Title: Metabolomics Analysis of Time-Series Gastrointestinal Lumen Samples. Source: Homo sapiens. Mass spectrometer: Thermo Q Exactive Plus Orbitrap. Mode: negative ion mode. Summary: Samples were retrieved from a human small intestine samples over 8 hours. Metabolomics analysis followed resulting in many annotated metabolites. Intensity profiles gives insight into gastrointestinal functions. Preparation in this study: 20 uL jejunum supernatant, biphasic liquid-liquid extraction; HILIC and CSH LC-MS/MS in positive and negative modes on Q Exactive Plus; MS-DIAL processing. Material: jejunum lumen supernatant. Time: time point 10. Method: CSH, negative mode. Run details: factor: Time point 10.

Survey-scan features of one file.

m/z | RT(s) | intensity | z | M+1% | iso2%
418.912 | 523 | 1.5e5 | - | - | -
370.867 | 523 | 1.2e5 | - | - | -
212.128 | 524 | 1.2e6 | - | - | -
157.085 | 524 | 1.8e5 | - | - | -
379.268 | 524 | 1.4e5 | - | - | -
214.080 | 524 | 8.7e5 | - | - | -
135.034 | 524 | 2.8e5 | - | - | -
137.026 | 525 | 1.7e5 | - | - | -
233.923 | 526 | 1.6e5 | - | - | -
383.174 | 526 | 1.3e5 | - | - | -
215.080 | 526 | 1.1e5 | - | - | -
116.971 | 526 | 2.4e5 | - | - | -
272.095 | 526 | 1.3e5 | - | - | -
135.034 | 526 | 2.6e5 | - | - | -
332.994 | 526 | 1.1e5 | - | - | -
777.591 | 527 | 1.4e5 | - | - | -
212.020 | 527 | 1.0e6 | 1 | 10 | -
212.099 | 527 | 2.0e5 | - | - | -
213.136 | 527 | 1.3e5 | - | - | -
352.977 | 528 | 1.4e5 | - | - | -
118.968 | 528 | 1.3e5 | - | - | -
711.613 | 528 | 1.2e5 | - | - | -
809.644 | 529 | 3.9e5 | 1 | 79 | -
785.600 | 529 | 3.1e5 | 1 | 63 | 47
398.986 | 529 | 2.1e5 | - | - | -
316.983 | 529 | 1.8e5 | - | - | -
256.082 | 529 | 1.7e5 | - | - | -
235.972 | 529 | 1.5e5 | - | - | -
795.629 | 529 | 1.4e5 | - | - | -
359.152 | 529 | 1.2e5 | - | - | -
334.106 | 529 | 1.2e5 | - | - | -
176.982 | 530 | 2.1e5 | - | - | -
749.623 | 530 | 1.6e5 | - | - | -
439.282 | 530 | 1.6e5 | - | - | -
196.024 | 530 | 1.2e5 | - | - | -
507.373 | 530 | 1.4e5 | - | - | -
394.287 | 531 | 1.5e5 | - | - | -
256.956 | 531 | 1.1e5 | - | - | -
434.980 | 531 | 1.1e5 | - | - | -
211.225 | 531 | 2.9e5 | - | - | -
212.928 | 531 | 2.9e5 | - | - | -
212.133 | 531 | 1.0e6 | - | - | -
213.089 | 531 | 1.6e5 | - | - | -
212.093 | 532 | 4.3e5 | - | - | -
212.052 | 533 | 2.2e5 | - | - | -
213.133 | 533 | 1.6e5 | - | - | -
508.935 | 533 | 1.2e5 | - | - | -
146.023 | 533 | 1.1e5 | - | - | -
135.034 | 533 | 2.6e5 | - | - | -
116.971 | 533 | 2.3e5 | - | - | -
212.133 | 535 | 1.1e6 | - | - | -
212.127 | 535 | 8.1e5 | - | - | -
135.034 | 535 | 2.4e5 | - | - | -
212.048 | 535 | 1.6e5 | - | - | -
394.262 | 535 | 1.2e5 | - | - | -
213.022 | 536 | 1.4e5 | - | - | -
414.886 | 536 | 1.2e5 | - | - | -
383.173 | 536 | 1.1e5 | - | - | -
211.226 | 537 | 2.4e5 | - | - | -
194.987 | 537 | 2.1e5 | - | - | -
212.052 | 538 | 2.2e5 | - | - | -
213.136 | 538 | 1.5e5 | - | - | -
404.896 | 538 | 1.4e5 | - | - | -
262.926 | 538 | 1.2e5 | - | - | -
116.971 | 538 | 2.8e5 | - | - | -
213.015 | 538 | 1.2e5 | - | - | -
482.332 | 538 | 1.1e5 | - | - | -
212.128 | 539 | 1.1e6 | - | - | -
146.964 | 539 | 1.1e5 | - | - | -
214.080 | 539 | 9.5e5 | 1 | 7 | -
486.899 | 540 | 1.6e5 | - | - | -
409.244 | 540 | 1.2e5 | - | - | -
352.977 | 540 | 1.5e5 | - | - | -
269.087 | 541 | 1.5e5 | - | - | -
379.267 | 541 | 1.4e5 | - | - | -
227.201 | 542 | 1.3e5 | - | - | -
137.026 | 542 | 2.3e5 | - | - | -
135.034 | 543 | 2.2e5 | - | - | -
148.112 | 543 | 1.5e5 | - | - | -
450.314 | 544 | 1.2e5 | - | - | -
214.080 | 544 | 9.2e5 | - | - | -
288.030 | 544 | 1.5e5 | - | - | -
212.127 | 545 | 1.1e6 | - | - | -
212.134 | 545 | 6.7e5 | - | - | -
212.926 | 545 | 3.0e5 | - | - | -
211.227 | 545 | 2.9e5 | - | - | -
382.914 | 546 | 1.6e5 | - | - | -
387.061 | 546 | 1.1e5 | - | - | -
345.015 | 547 | 1.9e5 | - | - | -
370.867 | 547 | 1.2e5 | - | - | -
288.908 | 547 | 1.1e5 | - | - | -
196.024 | 548 | 1.3e5 | - | - | -
215.081 | 548 | 1.2e5 | - | - | -
213.134 | 549 | 1.6e5 | - | - | -
269.087 | 549 | 1.3e5 | - | - | -
276.942 | 549 | 2.2e5 | - | - | -
115.919 | 550 | 1.8e5 | - | - | -
212.052 | 550 | 2.5e5 | - | - | -
482.984 | 550 | 1.2e5 | - | - | -
155.945 | 551 | 1.7e5 | - | - | -
